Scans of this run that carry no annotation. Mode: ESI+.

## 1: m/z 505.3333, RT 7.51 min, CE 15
large [20-100%]: m/z 505.334
medium [5-20%]: m/z 329.352
small [0-5%]: m/z 109.075, 126.026, 170.026, 171.080, 236.027, 263.182, 270.037, 271.158, 308.152, 309.977, 329.018, 329.095, 334.238, 357.255, 419.676, 447.292, 459.273, 489.336, 490.278, 500.057

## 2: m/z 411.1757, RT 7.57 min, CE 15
large [20-100%]: m/z 304.020, 315.142, 319.223, 352.013, 352.021, 365.231, 368.351, 370.099, 372.022
medium [5-20%]: m/z 105.069, 145.102, 165.128, 184.075, 308.261, 320.230, 325.951, 335.196, 370.114, 385.791, 394.262, 395.314, 396.277

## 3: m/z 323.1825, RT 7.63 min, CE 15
large [20-100%]: m/z 98.984
medium [5-20%]: m/z 80.974, 91.055, 122.106, 129.037, 145.100, 157.083, 157.100, 187.107, 189.091, 193.090, 202.132, 202.990, 234.113, 254.246, 268.264, 293.136, 305.229, 323.179
small [0-5%]: m/z 96.081, 259.209, 285.144

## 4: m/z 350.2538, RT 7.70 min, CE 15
large [20-100%]: m/z 59.032, 87.063, 115.058, 115.094, 143.090, 171.120
medium [5-20%]: m/z 87.027, 88.064, 89.042, 91.022, 105.073, 116.097, 117.073, 172.123, 350.252
small [0-5%]: m/z 62.990, 89.060, 116.091, 117.090, 133.105, 143.054, 144.091

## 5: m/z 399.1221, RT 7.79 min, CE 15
large [20-100%]: m/z 381.293, 382.296
medium [5-20%]: m/z 155.027, 169.042, 383.289, 399.123
small [0-5%]: m/z 116.018, 147.023, 155.090, 170.048, 175.113, 213.053, 281.224, 383.309

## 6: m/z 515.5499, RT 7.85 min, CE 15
large [20-100%]: m/z 127.007, 255.125, 313.276, 459.247
medium [5-20%]: m/z 119.104, 169.087, 172.989, 185.047, 215.060, 245.049, 252.095, 299.112, 301.133, 337.187, 388.802, 432.191, 460.229, 473.227, 481.356, 486.800, 497.276, 501.287

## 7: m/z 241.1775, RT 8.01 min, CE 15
large [20-100%]: m/z 71.941, 81.068, 91.055, 94.067, 97.104, 115.055, 126.050, 128.061, 128.065, 142.079, 143.083, 151.007, 154.078, 168.083, 192.081, 197.084, 200.040, 201.070, 215.066, 215.087, 225.122, 239.085

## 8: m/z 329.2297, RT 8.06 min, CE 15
large [20-100%]: m/z 329.230
small [0-5%]: m/z 117.071, 119.086, 119.089, 128.064

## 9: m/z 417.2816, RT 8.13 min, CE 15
large [20-100%]: m/z 417.282
small [0-5%]: m/z 91.054, 95.085, 105.069, 108.977, 121.102, 133.014, 154.982, 157.105, 160.089, 239.033, 292.224, 293.184, 301.107, 329.216, 337.206, 355.160, 361.234, 375.101, 375.179, 376.179, 399.249

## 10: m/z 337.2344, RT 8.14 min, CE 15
large [20-100%]: m/z 127.055, 145.099, 148.991, 169.099, 175.109, 200.201, 293.179, 319.312, 337.230, 337.237
medium [5-20%]: m/z 97.101, 136.988, 175.996, 229.182, 237.118, 240.176, 294.097, 299.137, 305.214, 319.688, 320.220, 321.269

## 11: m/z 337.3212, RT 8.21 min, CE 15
large [20-100%]: m/z 337.322
small [0-5%]: m/z 69.045, 69.048, 91.054, 109.101, 119.083, 129.071, 145.102, 147.117, 153.024, 161.134, 162.990, 205.036, 259.219, 281.051, 281.098, 281.134, 291.195, 319.196, 319.312, 320.314, 321.189

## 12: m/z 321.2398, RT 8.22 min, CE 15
large [20-100%]: m/z 105.068, 112.076, 145.102, 158.111, 169.104, 170.997, 184.207, 191.003, 281.051, 307.233, 321.238
medium [5-20%]: m/z 74.939, 93.070, 95.086, 128.065, 165.068, 181.102, 202.076, 205.102, 209.097, 248.987, 249.099

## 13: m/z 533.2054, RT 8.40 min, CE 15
large [20-100%]: m/z 533.205
small [0-5%]: m/z 93.071, 119.088, 120.979, 140.080, 149.066, 162.052, 163.110, 232.077, 269.210, 274.079, 290.122, 293.970, 309.331, 321.046, 328.318, 338.164, 436.244, 436.423, 473.871, 489.299, 490.376

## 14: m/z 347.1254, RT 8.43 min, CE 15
large [20-100%]: m/z 91.056, 100.109, 123.082, 128.064, 133.066, 136.895, 143.088, 145.068, 155.085, 167.995, 177.920, 179.144, 265.112, 347.127
medium [5-20%]: m/z 67.056, 119.089, 121.099, 163.077, 175.109, 180.145, 223.167, 316.123

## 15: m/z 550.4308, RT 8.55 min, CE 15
large [20-100%]: m/z 149.045, 215.094, 418.334, 419.337, 550.430
medium [5-20%]: m/z 78.985, 118.998, 119.017, 121.014, 137.009, 147.030, 159.029, 165.041, 177.076, 187.060, 193.070, 371.295, 382.313, 383.313, 400.326, 429.355, 532.424

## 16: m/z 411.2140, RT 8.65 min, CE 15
large [20-100%]: m/z 81.073, 91.055, 130.068, 148.990, 151.073, 170.989, 195.116, 210.931, 271.110, 275.090, 284.092, 295.097, 307.146, 310.311, 318.243, 349.214, 357.257, 365.211, 371.119, 371.256, 395.231, 411.212

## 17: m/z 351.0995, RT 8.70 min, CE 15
large [20-100%]: m/z 76.021, 95.086, 115.055, 122.976, 136.988, 148.992, 149.095, 164.012, 165.053, 193.104, 197.095, 198.091, 206.996, 209.138, 233.059, 259.209, 260.836, 261.186, 280.137, 308.297, 313.041, 334.131

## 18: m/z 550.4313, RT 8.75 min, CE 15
large [20-100%]: m/z 149.046, 177.076, 215.092, 400.325, 418.335, 419.339, 550.431
medium [5-20%]: m/z 78.985, 104.071, 106.962, 121.014, 137.010, 159.029, 165.041, 187.062, 193.071, 216.094, 233.103, 370.313, 382.315, 401.328, 429.361

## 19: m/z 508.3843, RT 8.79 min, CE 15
large [20-100%]: m/z 97.030, 119.016, 125.000, 135.031, 153.006, 173.126, 174.915, 184.074, 192.980, 222.200, 228.203, 368.298, 371.292, 409.299, 418.337, 463.412, 491.276, 493.319, 493.335, 493.350, 502.401, 508.384

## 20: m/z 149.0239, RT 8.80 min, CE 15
large [20-100%]: m/z 66.034, 105.045, 110.084, 117.056, 126.048, 126.164, 126.846, 132.057

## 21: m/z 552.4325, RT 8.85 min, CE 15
large [20-100%]: m/z 149.045, 216.093, 401.328, 419.337, 420.333, 552.433
medium [5-20%]: m/z 78.986, 104.071, 121.014, 149.108, 151.043, 177.077, 178.076, 215.094, 372.297, 382.313, 383.316, 384.311, 418.332, 420.345, 430.360, 533.417

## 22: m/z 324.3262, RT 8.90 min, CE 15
large [20-100%]: m/z 324.327
small [0-5%]: m/z 95.085, 151.054, 152.062, 153.070, 168.056, 174.864, 215.026, 228.094, 233.038, 251.046

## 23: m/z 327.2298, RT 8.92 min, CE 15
large [20-100%]: m/z 152.062, 153.069, 168.057, 215.026, 228.094, 233.037, 251.047
medium [5-20%]: m/z 77.039, 151.056, 187.032, 202.077, 216.033, 227.085, 229.097, 229.103, 327.228
small [0-5%]: m/z 141.069, 154.074, 169.061, 175.015, 226.078, 230.102

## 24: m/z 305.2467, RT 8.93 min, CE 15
large [20-100%]: m/z 91.056, 110.072, 119.085, 121.091, 122.974, 127.056, 129.069, 148.092, 150.128, 151.115, 159.117, 167.992, 168.091, 202.082, 207.078, 208.038, 215.871, 233.186, 236.118, 274.157, 287.264, 305.243

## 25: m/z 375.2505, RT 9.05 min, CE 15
large [20-100%]: m/z 375.251
small [0-5%]: m/z 249.109, 334.168

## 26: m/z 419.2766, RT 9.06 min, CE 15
large [20-100%]: m/z 419.276
small [0-5%]: m/z 293.137

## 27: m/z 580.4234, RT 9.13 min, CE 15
large [20-100%]: m/z 118.998, 133.014, 135.030, 151.025, 173.045, 207.069, 400.324, 490.373, 580.423
medium [5-20%]: m/z 73.047, 104.071, 137.009, 174.046, 191.056, 207.033, 370.314, 382.313, 401.326, 443.337, 459.348, 491.377, 492.376

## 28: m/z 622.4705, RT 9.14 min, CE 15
large [20-100%]: m/z 135.030, 173.045, 400.324, 490.373, 622.470
medium [5-20%]: m/z 115.094, 118.998, 133.014, 137.009, 151.025, 165.040, 171.120, 177.077, 191.056, 221.085, 249.116, 370.314, 382.313, 401.325, 443.334, 491.375, 532.420

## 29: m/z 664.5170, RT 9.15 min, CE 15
large [20-100%]: m/z 177.076, 215.092, 664.516
medium [5-20%]: m/z 87.063, 115.094, 121.014, 137.009, 149.045, 159.029, 163.025, 165.040, 171.121, 187.061, 193.071, 233.102, 382.313, 400.324, 401.326, 429.357, 485.383, 532.421, 533.420

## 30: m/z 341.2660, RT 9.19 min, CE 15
large [20-100%]: m/z 341.266
small [0-5%]: m/z 106.087, 240.233, 283.261

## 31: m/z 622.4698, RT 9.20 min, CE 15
large [20-100%]: m/z 173.045, 249.116, 400.324, 401.325, 490.375, 622.470
medium [5-20%]: m/z 104.072, 118.999, 133.014, 135.030, 149.044, 151.025, 177.076, 191.056, 193.053, 215.092, 221.085, 370.314, 382.313, 491.377, 501.396, 532.420

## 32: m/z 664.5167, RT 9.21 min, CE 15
large [20-100%]: m/z 177.076, 215.092, 532.419, 664.517
medium [5-20%]: m/z 87.063, 115.095, 121.014, 143.090, 149.046, 163.026, 165.040, 171.121, 187.061, 193.072, 233.103, 291.163, 305.246, 382.315, 400.324, 429.358, 485.383, 533.422

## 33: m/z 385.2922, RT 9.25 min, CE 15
large [20-100%]: m/z 385.292

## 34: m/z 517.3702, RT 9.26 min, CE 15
large [20-100%]: m/z 517.370
small [0-5%]: m/z 517.319

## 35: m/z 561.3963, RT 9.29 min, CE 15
large [20-100%]: m/z 561.395
medium [5-20%]: m/z 93.068, 137.061, 257.077, 267.265, 356.326, 505.250
small [0-5%]: m/z 71.087, 73.029, 113.034, 138.934, 175.115, 225.110, 236.197, 268.273, 276.893, 282.279, 309.159, 484.456, 517.429, 538.276, 546.267

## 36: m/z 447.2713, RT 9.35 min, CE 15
large [20-100%]: m/z 447.271
small [0-5%]: m/z 69.034, 105.070, 121.100, 133.067, 149.048, 149.138, 156.980, 159.117, 233.153, 242.065, 284.066, 284.073, 299.257, 321.135, 323.182, 339.096, 339.103, 351.697, 356.036, 393.125, 407.265

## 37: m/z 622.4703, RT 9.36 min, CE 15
large [20-100%]: m/z 184.073, 264.271, 311.297, 340.355, 393.153, 400.326, 401.327, 622.472
medium [5-20%]: m/z 75.027, 104.072, 107.086, 135.032, 219.176, 227.182, 264.263, 266.146, 292.215, 321.135, 451.190, 490.373, 491.381, 607.483

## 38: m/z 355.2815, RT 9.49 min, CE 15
large [20-100%]: m/z 355.282
small [0-5%]: m/z 299.200, 341.211

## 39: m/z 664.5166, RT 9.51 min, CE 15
large [20-100%]: m/z 177.078, 215.092, 277.216, 317.209, 331.188, 353.228, 354.235, 400.324, 401.328, 409.253, 410.262, 532.418, 664.523
medium [5-20%]: m/z 133.104, 216.098, 233.101, 263.128, 373.235, 401.180, 647.545, 649.477, 650.325

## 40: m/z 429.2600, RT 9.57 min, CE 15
large [20-100%]: m/z 93.072, 95.087, 119.089, 131.088, 175.151, 256.062, 311.296, 356.257, 389.242, 412.317, 413.317, 429.259
medium [5-20%]: m/z 81.068, 133.101, 156.066, 170.997, 309.282, 311.288, 328.266, 414.331, 414.342, 415.285

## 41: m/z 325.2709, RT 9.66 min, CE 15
large [20-100%]: m/z 325.271
small [0-5%]: m/z 67.055, 133.032, 186.217, 187.113, 256.260, 256.268, 308.295

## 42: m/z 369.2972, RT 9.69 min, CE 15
large [20-100%]: m/z 369.297
small [0-5%]: m/z 93.070, 96.996, 136.023, 250.967, 260.019, 266.999, 268.267, 342.098

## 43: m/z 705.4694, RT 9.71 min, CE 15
large [20-100%]: m/z 705.469
small [0-5%]: m/z 149.062, 207.036, 267.000, 267.999, 269.000, 281.046, 282.051, 283.047, 342.019, 356.073, 366.198, 367.207, 369.222, 373.094, 425.249, 431.084, 593.211, 686.473, 688.486, 689.430, 703.489

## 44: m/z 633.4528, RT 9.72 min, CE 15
large [20-100%]: m/z 67.055, 119.085, 183.039, 337.272, 339.287, 351.253, 380.989, 392.270, 407.279, 418.312, 442.322, 469.353, 606.264, 614.481, 615.507, 616.497, 617.500, 633.458
medium [5-20%]: m/z 157.085, 179.145, 264.271, 517.346

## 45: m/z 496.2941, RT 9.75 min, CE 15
large [20-100%]: m/z 496.294
small [0-5%]: m/z 114.068, 119.087, 145.099, 167.848, 199.170, 247.022, 269.247, 291.267, 316.733, 323.180, 324.181, 345.184, 411.309, 455.291, 455.315, 457.325, 459.342, 459.352, 465.180, 475.232, 476.779

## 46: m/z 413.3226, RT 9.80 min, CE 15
large [20-100%]: m/z 413.325
medium [5-20%]: m/z 81.071, 91.054, 107.089, 117.070, 145.102, 159.082, 160.083, 173.117, 193.101, 227.145, 247.248, 296.211, 326.970, 355.263, 359.130, 359.340, 373.073, 375.273, 376.325, 378.740, 387.171

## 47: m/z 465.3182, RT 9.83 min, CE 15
large [20-100%]: m/z 465.319
medium [5-20%]: m/z 242.958
small [0-5%]: m/z 109.100, 119.086, 133.086, 170.100, 191.088, 193.948, 198.133, 237.148, 265.194, 280.988, 315.154, 322.327, 349.227, 361.025, 376.375, 377.200, 387.948, 407.167, 427.221, 427.306

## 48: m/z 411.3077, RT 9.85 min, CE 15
large [20-100%]: m/z 411.309
medium [5-20%]: m/z 133.100, 147.117, 159.116, 163.131, 165.042, 170.152, 173.132, 196.794, 202.126, 208.114, 214.064, 215.143, 245.163, 251.183, 254.124, 268.107, 284.115, 331.234, 357.242, 367.275, 377.334

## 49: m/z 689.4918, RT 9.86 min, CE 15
large [20-100%]: m/z 689.493
medium [5-20%]: m/z 351.213, 353.229, 354.237, 409.258
small [0-5%]: m/z 89.062, 95.086, 285.169, 311.293, 335.218, 339.284, 339.290, 350.198, 352.219, 354.231, 407.240, 409.245, 410.256, 412.292, 542.634, 616.419, 671.499

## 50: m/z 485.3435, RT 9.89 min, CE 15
large [20-100%]: m/z 485.341
medium [5-20%]: m/z 341.024, 447.286
small [0-5%]: m/z 81.070, 119.088, 133.100, 143.089, 175.015, 185.131, 199.111, 207.033, 293.191, 318.762, 339.235, 358.284, 373.316, 395.188, 411.326, 412.284, 439.400, 445.272, 445.343

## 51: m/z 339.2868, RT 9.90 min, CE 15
large [20-100%]: m/z 339.287
small [0-5%]: m/z 99.080, 109.103, 133.068, 134.096, 147.104, 157.104, 163.148, 183.092, 205.772, 207.078, 213.128, 227.181, 249.261, 279.205, 285.261, 301.077, 309.145, 309.190, 321.028, 324.120, 328.208

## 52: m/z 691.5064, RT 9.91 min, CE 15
large [20-100%]: m/z 691.510
medium [5-20%]: m/z 133.088, 353.231, 377.216
small [0-5%]: m/z 124.081, 164.150, 333.189, 337.235, 339.294, 340.290, 352.219, 377.204, 393.218, 399.016, 409.251, 410.261, 505.347, 647.914, 650.919, 673.502, 681.979, 689.915

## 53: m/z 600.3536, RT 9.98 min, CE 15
large [20-100%]: m/z 600.354
medium [5-20%]: m/z 165.093, 175.057, 175.111, 186.098, 193.120, 269.009, 274.218, 277.142, 291.093, 307.061, 311.258, 313.272, 325.072, 330.283, 358.095, 499.384, 509.426, 529.353, 585.434, 595.399
small [0-5%]: m/z 288.183

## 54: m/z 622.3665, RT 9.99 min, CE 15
large [20-100%]: m/z 83.047, 135.081, 137.062, 145.103, 147.119, 149.109, 165.090, 191.143, 221.192, 231.211, 283.268, 309.190, 336.240, 393.271, 403.110, 468.989, 475.334, 575.455, 583.288, 611.311, 617.913, 622.363

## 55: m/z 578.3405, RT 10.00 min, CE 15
large [20-100%]: m/z 283.267, 321.133, 321.158, 400.834, 425.327, 426.329, 427.336, 447.304, 447.312, 448.302, 448.310, 449.317, 504.403, 578.338
medium [5-20%]: m/z 149.096, 334.142, 455.952, 471.337, 482.180, 539.287, 542.414, 544.598

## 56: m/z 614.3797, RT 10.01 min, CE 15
large [20-100%]: m/z 69.073, 81.072, 91.055, 93.071, 96.922, 97.029, 105.071, 107.087, 119.085, 121.099, 133.100, 210.198, 211.071, 248.159, 271.165, 303.230, 333.236, 437.328, 513.266, 515.376, 614.376, 614.385

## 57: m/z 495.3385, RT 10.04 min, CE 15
large [20-100%]: m/z 495.339
medium [5-20%]: m/z 124.090, 327.078
small [0-5%]: m/z 93.071, 97.065, 110.068, 138.129, 139.076, 155.090, 157.085, 212.128, 251.170, 351.033, 357.170, 369.129, 394.216, 396.463, 440.136, 453.336, 479.385, 483.336, 488.698

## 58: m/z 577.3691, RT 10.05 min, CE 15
large [20-100%]: m/z 311.292, 311.298, 577.370
medium [5-20%]: m/z 89.062, 123.119, 251.047, 307.105, 312.295, 333.158, 355.067, 405.223, 447.300, 447.309, 447.316, 462.330, 475.342, 493.352, 544.785, 548.154, 559.415
small [0-5%]: m/z 173.083, 191.143

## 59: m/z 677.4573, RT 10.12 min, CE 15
large [20-100%]: m/z 677.448, 677.461
medium [5-20%]: m/z 69.071, 120.090, 189.120, 189.169, 200.065, 291.197, 293.773, 310.306, 335.259, 337.240, 337.281, 351.251, 361.191, 381.998, 383.238, 463.275, 547.349, 559.281, 582.138, 614.488

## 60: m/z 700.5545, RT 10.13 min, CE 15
large [20-100%]: m/z 266.998, 281.051, 341.020, 355.070
medium [5-20%]: m/z 91.006, 149.045, 207.033, 209.014, 223.064, 267.998, 268.007, 282.052, 292.159, 311.294, 341.013, 342.022, 356.066, 356.074, 367.210, 371.101, 389.182, 429.084

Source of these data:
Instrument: Waters SYNAPT G2-S
